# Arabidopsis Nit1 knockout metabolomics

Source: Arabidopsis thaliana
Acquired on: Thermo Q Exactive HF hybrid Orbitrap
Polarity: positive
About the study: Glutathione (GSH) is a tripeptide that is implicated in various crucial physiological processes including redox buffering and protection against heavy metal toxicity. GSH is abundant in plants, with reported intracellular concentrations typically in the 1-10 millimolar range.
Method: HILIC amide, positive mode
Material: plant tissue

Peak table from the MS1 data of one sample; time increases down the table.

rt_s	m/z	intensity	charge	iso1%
269	538.2292	1.2e6	1	29
269	297.1309	1.1e6	1	10
270	144.0658	6.8e6	1	7
270	126.0552	3.0e6	1	6
271	88.0759	3.6e6	-	-
271	111.0555	1.8e6	-	-
271	61.0400	1.3e6	-	-
271	144.9824	4.3e6	-	-
272	130.1592	3.2e6	1	9
272	289.1263	2.0e6	1	12
272	343.1758	1.5e6	1	19
272	282.0977	1.1e6	1	16
273	84.0445	1.3e6	-	-
275	166.0726	2.1e6	1	8
275	118.0653	2.0e6	-	-
275	117.0548	1.4e6	-	-
276	124.0395	2.4e6	-	-
276	279.1078	2.3e6	1	11
276	280.1395	2.1e6	-	-
276	117.0548	2.0e6	-	-
276	150.0776	1.6e6	1	7
276	221.1210	1.4e6	-	-
276	297.1380	1.1e6	-	-
277	284.1707	8.3e6	1	11
277	144.9823	4.6e6	-	-
277	87.0806	2.7e6	1	6
277	162.0551	2.5e6	-	-
277	230.1392	2.3e6	1	14
277	233.0594	2.1e6	-	-
277	379.0963	1.9e6	1	19
277	361.1974	1.6e6	1	19
277	181.0531	1.3e6	-	-
277	294.1187	1.2e6	-	-
278	404.1920	4.6e6	1	20
278	180.0868	1.4e6	-	-
279	210.0611	4.4e6	1	7
279	287.0958	1.2e6	1	12
279	85.0285	1.1e6	-	-
280	145.0497	1.6e6	1	4
281	99.0442	3.9e6	1	6
281	278.1238	2.4e6	1	14
281	237.0972	1.4e6	1	10
281	503.3219	1.4e6	1	30
281	138.1279	3.2e6	1	11
281	218.1034	2.5e6	1	12
281	478.1239	1.9e6	1	26
281	186.1491	1.2e6	-	-
282	105.1105	1.8e6	-	-
283	118.0820	5.7e6	1	6
283	540.2445	2.2e6	-	-
283	377.1751	2.1e6	-	-
283	348.2022	2.0e6	1	18
283	464.2798	1.4e6	1	27
283	378.1766	1.3e6	1	28
283	234.1665	2.1e6	1	5
283	116.0791	1.6e6	-	-
283	487.2120	1.3e6	1	33
284	88.0758	3.7e6	-	-
285	117.0914	1.6e6	-	-
285	130.0500	5.1e6	-	-
285	399.2169	4.1e6	1	15
285	99.0442	3.2e6	-	-
285	308.1318	1.2e6	1	12
285	343.2959	1.2e6	1	22
285	146.0635	5.7e6	-	-
285	306.1009	2.9e6	-	-
285	286.1288	1.2e6	1	18
286	121.0860	2.9e6	-	-
286	124.0395	4.1e6	-	-
286	60.0811	1.0e6	-	-
287	142.0864	4.0e6	1	10
287	88.0758	3.8e6	-	-
287	224.0920	3.0e6	1	11
287	293.0992	1.4e6	-	-
287	267.0979	3.3e6	-	-
287	137.0459	1.7e6	1	4
287	200.0919	1.5e6	1	11
288	305.1210	8.2e6	1	12
288	102.1279	7.1e6	-	-
288	321.0949	2.6e6	1	12
288	328.1969	1.9e6	-	-
288	376.1007	1.9e6	1	15
288	366.2127	1.8e6	1	19
288	259.0792	1.6e6	-	-
288	392.0747	1.3e6	1	18
288	103.0578	1.1e6	-	-
290	121.0861	5.7e6	1	6
290	350.1450	1.9e6	1	22
290	327.1765	1.0e6	-	-
290	373.1286	4.9e6	1	20
290	409.1474	4.3e6	1	20
290	425.1214	3.8e6	1	23
290	570.2188	3.2e6	-	-
290	352.1607	3.1e6	1	16
290	355.1180	1.5e6	1	29
290	92.0370	1.3e6	-	-
290	283.1390	1.0e6	-	-
291	171.0653	1.4e6	-	-
291	142.0976	1.1e6	-	-
292	118.0652	2.2e6	-	-
